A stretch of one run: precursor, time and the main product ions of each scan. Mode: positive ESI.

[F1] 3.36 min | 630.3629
# Strong (>50%)
89.059, 133.085
# Medium (15-50%)
87.042, 177.113, 221.137, 569.318, 628.385, 630.364
# Weak (<15%)
101.060, 131.066, 134.087, 166.094, 225.121, 291.160, 302.182, 349.186, 393.207, 493.255, 525.288, 537.291, 581.305, 586.335, 608.855, 613.344, 619.882, 625.341, 627.335, 627.882

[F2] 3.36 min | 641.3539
# Strong (>50%)
641.355
# Medium (15-50%)
638.344
# Weak (<15%)
89.058, 133.085, 134.085, 144.078, 177.113, 207.062, 221.132, 233.068, 261.131, 283.081, 291.166, 305.162, 349.185, 393.209, 437.231, 481.258, 482.263, 537.289, 569.322, 581.315, 613.339, 630.362, 630.860, 631.361, 638.856, 639.358

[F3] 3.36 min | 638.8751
# Strong (>50%)
133.085, 630.362, 630.863
# Medium (15-50%)
89.058, 177.110, 221.132, 291.162, 525.291, 569.318, 613.340, 627.887, 628.383, 631.369, 637.340
# Weak (<15%)
144.075, 265.162, 269.150, 335.186, 351.190, 365.148, 437.243, 481.243, 481.261, 570.317, 581.311, 627.834, 628.879, 636.893

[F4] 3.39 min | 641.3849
# Strong (>50%)
89.058, 133.086, 177.112
# Medium (15-50%)
214.132, 638.335, 638.868, 639.333
# Weak (<15%)
87.040, 131.069, 134.089, 189.115, 201.116, 219.118, 221.137, 233.139, 265.165, 280.172, 291.159, 302.187, 327.206, 346.208, 371.231, 415.251, 503.304, 591.348, 630.362, 639.380, 639.842

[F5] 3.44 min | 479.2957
# Strong (>50%)
89.058, 133.086, 477.250
# Medium (15-50%)
117.092, 155.099, 177.108, 221.136, 459.180, 476.250, 477.203, 477.581
# Weak (<15%)
93.073, 99.044, 131.067, 155.062, 181.089, 229.135, 261.146, 300.136, 345.131, 401.172, 421.246, 433.270, 434.218, 454.049, 461.218, 466.080, 470.561

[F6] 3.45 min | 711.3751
# Strong (>50%)
711.378
# Medium (15-50%)
707.893, 708.393
# Weak (<15%)
87.042, 174.991, 181.045, 253.153, 269.146, 283.156, 337.095, 345.200, 346.250, 365.193, 373.170, 383.203, 387.218, 403.162, 472.261, 564.360, 666.349, 706.871, 707.388, 708.295, 708.903, 709.045, 709.215, 709.378, 709.425

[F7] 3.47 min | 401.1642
# Strong (>50%)
399.198
# Medium (15-50%)
383.147
# Weak (<15%)
80.052, 89.059, 97.064, 111.080, 139.079, 167.072, 217.083, 218.093, 232.078, 245.137, 247.096, 263.081, 282.082, 307.106, 311.129, 317.119, 330.135, 331.114, 351.130, 357.996, 367.007, 371.143, 374.150, 383.205, 384.154, 396.210

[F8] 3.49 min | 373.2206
# Strong (>50%)
373.221
# Weak (<15%)
123.117, 131.946, 139.077, 161.065, 178.973, 191.064, 203.082, 204.972, 221.046, 238.090, 243.070, 245.939, 259.118, 264.077, 283.069, 283.160, 307.125, 312.103, 339.185, 340.129, 342.146, 342.200, 344.090, 345.170, 355.168, 371.111, 371.173

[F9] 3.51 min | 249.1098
# Strong (>50%)
249.110
# Weak (<15%)
97.029, 131.049, 133.966, 135.117, 139.109, 140.997, 145.098, 147.086, 154.932, 161.093, 163.045, 166.980, 178.003, 179.092, 193.008, 206.962, 211.069, 220.139, 228.049, 229.098, 245.068

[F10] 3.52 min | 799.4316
# Strong (>50%)
799.433
# Weak (<15%)
89.059, 101.059, 131.046, 133.084, 163.080, 201.109, 245.136, 265.077, 294.000, 399.204, 415.135, 451.250, 453.279, 455.191, 457.155, 527.877, 537.231, 615.290, 636.171, 689.697, 753.383, 754.425, 795.493, 795.560, 796.463, 797.370, 797.422

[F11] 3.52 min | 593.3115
# Strong (>50%)
593.314
# Weak (<15%)
87.043, 89.059, 174.072, 178.107, 183.030, 195.101, 208.061, 219.089, 255.151, 259.155, 299.156, 309.220, 351.216, 367.204, 390.252, 415.136, 423.174, 427.083, 537.280, 551.296, 560.335, 584.328, 585.332, 585.804, 590.263, 590.331, 591.311

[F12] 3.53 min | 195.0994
# Strong (>50%)
195.100
# Weak (<15%)
84.962, 119.951, 127.038, 135.046, 149.133, 150.055, 151.069, 163.039, 164.049, 166.039, 172.044, 172.986, 173.042, 175.967, 186.050

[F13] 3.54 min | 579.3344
# Strong (>50%)
579.332
# Medium (15-50%)
89.057
# Weak (<15%)
87.043, 91.045, 133.081, 175.098, 195.104, 233.049, 251.125, 256.186, 309.159, 335.180, 343.072, 405.185, 409.165, 409.218, 484.254, 487.291, 507.190, 525.286, 561.288, 572.960, 576.258, 576.978, 577.217, 577.271, 577.323, 577.397

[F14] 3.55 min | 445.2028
# Strong (>50%)
445.205
# Medium (15-50%)
443.228
# Weak (<15%)
80.052, 89.047, 89.057, 102.046, 109.065, 121.061, 133.085, 153.092, 155.108, 156.062, 159.082, 179.002, 195.097, 215.120, 221.115, 233.076, 271.138, 275.114, 327.183, 344.239, 409.180, 427.196, 428.197, 429.243, 442.234, 442.273

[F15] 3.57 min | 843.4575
# Strong (>50%)
843.457
# Weak (<15%)
133.090, 167.069, 191.069, 201.112, 220.094, 223.099, 232.134, 245.144, 321.104, 327.655, 377.225, 383.155, 387.146, 417.154, 425.230, 430.233, 522.166, 572.668, 781.454, 797.446, 825.438, 828.464, 839.445, 839.502, 840.333, 840.519, 841.451

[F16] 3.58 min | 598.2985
# Strong (>50%)
184.074, 598.297
# Weak (<15%)
86.096, 89.060, 124.999, 133.087, 169.122, 177.110, 182.064, 185.072, 187.132, 277.004, 277.093, 299.108, 349.188, 351.201, 369.200, 407.701, 410.101, 507.289, 531.323, 571.809, 574.790, 575.304, 595.364, 595.811, 596.331, 596.378

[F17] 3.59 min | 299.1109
# Strong (>50%)
299.111
# Weak (<15%)
109.056, 121.098, 123.117, 139.045, 143.109, 167.119, 169.118, 175.147, 184.127, 187.084, 189.122, 196.090, 198.076, 210.113, 217.101, 225.116, 252.127, 254.206, 255.160, 256.152, 261.136, 267.086, 277.092, 282.141, 282.179, 297.071, 297.166

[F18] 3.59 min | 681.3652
# Strong (>50%)
681.366
# Weak (<15%)
101.056, 117.933, 133.085, 182.057, 191.108, 196.102, 207.056, 215.124, 216.128, 267.166, 297.122, 307.175, 358.263, 430.106, 431.249, 489.168, 493.261, 501.164, 582.240, 606.665, 619.385, 663.784, 666.306, 678.413, 679.320, 679.365, 679.421

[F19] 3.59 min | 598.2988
# Strong (>50%)
184.073, 598.300
# Medium (15-50%)
595.354
# Weak (<15%)
86.093, 89.057, 109.066, 126.050, 133.089, 145.090, 161.068, 185.082, 187.133, 202.118, 205.015, 213.031, 215.038, 238.149, 299.112, 316.090, 349.184, 417.150, 503.311, 565.296, 583.371, 595.302, 596.279, 596.306, 596.358

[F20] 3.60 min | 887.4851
# Strong (>50%)
887.483
# Weak (<15%)
161.053, 169.123, 177.115, 177.129, 181.047, 201.112, 234.145, 245.143, 291.181, 301.099, 319.136, 498.097, 518.157, 538.210, 567.134, 615.008, 629.189, 714.393, 760.794, 811.441, 841.474, 843.491, 883.529, 884.337, 884.416, 884.543, 885.501

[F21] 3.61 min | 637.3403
# Strong (>50%)
637.341
# Weak (<15%)
87.038, 89.060, 133.085, 141.089, 179.092, 179.127, 183.061, 184.075, 185.138, 219.139, 221.143, 339.114, 359.160, 368.153, 372.116, 405.201, 431.741, 449.237, 579.328, 624.908, 626.367, 627.709, 633.858, 633.998, 634.306, 635.341, 635.403

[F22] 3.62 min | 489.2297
# Strong (>50%)
487.253, 489.230
# Weak (<15%)
80.053, 89.056, 95.050, 102.067, 124.079, 126.056, 133.085, 139.075, 155.101, 161.098, 167.068, 170.055, 174.124, 175.091, 225.027, 227.128, 232.132, 289.149, 319.134, 335.150, 358.717, 432.224, 448.238, 456.232, 475.260, 478.249

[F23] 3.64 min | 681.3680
# Strong (>50%)
681.367
# Weak (<15%)
87.045, 89.059, 133.086, 178.058, 203.063, 205.045, 216.133, 243.132, 303.099, 351.218, 351.264, 358.313, 429.209, 478.129, 493.185, 493.259, 494.252, 538.060, 563.331, 660.392, 677.383, 677.863, 678.367, 678.443, 678.885, 679.315, 679.364

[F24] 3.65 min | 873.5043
# Strong (>50%)
873.505
# Weak (<15%)
124.048, 187.131, 251.162, 307.163, 322.178, 376.252, 389.118, 431.221, 436.113, 465.126, 485.177, 527.224, 553.303, 558.213, 640.169, 671.332, 713.388, 799.437, 812.706, 855.460, 869.399, 869.572, 869.747, 870.547, 871.358, 871.390, 871.483

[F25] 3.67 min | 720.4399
# Strong (>50%)
215.127, 720.440
# Medium (15-50%)
133.085, 216.128, 259.156, 303.184, 703.413, 704.414
# Weak (<15%)
89.058, 101.060, 131.071, 177.115, 185.096, 189.111, 287.148, 325.107, 347.205, 379.180, 381.905, 387.136, 391.237, 399.238, 443.157, 537.289, 685.235, 685.401, 700.392, 717.352

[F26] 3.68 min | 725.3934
# Strong (>50%)
725.394
# Weak (<15%)
145.085, 153.128, 167.105, 168.997, 215.128, 216.133, 267.132, 277.096, 293.129, 355.119, 383.195, 390.173, 393.671, 411.168, 511.120, 537.284, 543.226, 571.070, 594.306, 619.579, 637.385, 684.319, 704.351, 721.836, 721.900, 723.371, 723.844

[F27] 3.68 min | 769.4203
# Strong (>50%)
769.421
# Weak (<15%)
89.057, 133.086, 178.998, 190.096, 215.122, 216.135, 267.985, 303.180, 329.139, 334.092, 351.214, 396.022, 439.184, 452.278, 465.163, 511.153, 522.669, 536.655, 581.311, 599.321, 629.221, 749.452, 765.463, 766.398, 766.461, 767.374

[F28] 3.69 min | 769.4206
# Strong (>50%)
769.421
# Weak (<15%)
87.042, 133.085, 215.126, 216.130, 581.305, 749.452, 765.466, 766.446, 767.391, 767.455

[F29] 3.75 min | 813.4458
# Strong (>50%)
813.447
# Weak (<15%)
215.128, 216.130, 413.211, 625.343, 793.470, 809.494, 810.500, 811.500

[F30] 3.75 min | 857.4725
# Strong (>50%)
857.473
# Weak (<15%)
133.085, 147.075, 149.060, 187.083, 207.056, 215.100, 215.128, 265.075, 265.168, 303.190, 304.187, 355.106, 360.196, 385.116, 437.212, 521.173, 531.206, 563.223, 579.139, 639.139, 669.363, 853.395, 853.458, 853.524, 854.454, 854.530, 855.506
